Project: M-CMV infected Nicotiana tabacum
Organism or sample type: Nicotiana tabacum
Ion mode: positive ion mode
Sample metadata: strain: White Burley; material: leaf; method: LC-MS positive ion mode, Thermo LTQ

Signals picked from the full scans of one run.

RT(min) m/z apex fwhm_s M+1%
5.87 671.7 1.9e4 4 -
5.87 759.9 1.7e4 7 -
5.88 778.0 2.9e4 2 71
5.88 518.4 2.4e4 5 39
5.88 322.5 1.7e4 3 -
5.89 367.4 8.9e4 2 -
5.89 362.3 7.6e4 2 35
5.89 775.8 6.2e4 4 45
5.89 782.8 4.1e4 5 -
5.89 934.7 2.9e4 3 71
5.89 711.1 1.8e4 3 -
5.89 967.8 1.7e4 4 -
5.89 786.8 6.1e4 7 -
5.89 641.8 4.6e4 3 -
5.89 854.0 3.3e4 14 -
5.89 642.8 3.1e4 3 -
5.89 853.0 2.9e4 8 -
5.89 300.3 2.8e4 2 -
5.89 902.0 2.7e4 8 -
5.89 931.8 2.2e4 12 -
5.89 838.9 2.0e4 5 67
5.90 431.4 6.7e4 2 38
5.90 919.7 3.2e4 3 -
5.90 918.8 3.0e4 3 -
5.90 806.6 3.0e4 3 -
5.90 465.6 2.7e4 1 -
5.90 833.9 2.2e4 16 -
5.90 971.7 1.9e4 3 58
5.90 900.8 1.8e4 26 -
5.90 448.4 1.7e4 2 -
5.90 179.5 1.7e4 3 -
5.91 636.5 5.0e4 5 53
5.91 430.7 2.5e4 2 -
5.91 210.2 2.5e4 19 -
5.91 885.2 2.3e4 3 -
5.91 429.5 1.9e4 2 -
5.91 466.3 1.7e4 2 -
5.92 86.2 8.0e4 4 -
5.92 159.0 4.6e4 14 -
5.92 754.5 3.9e4 9 50
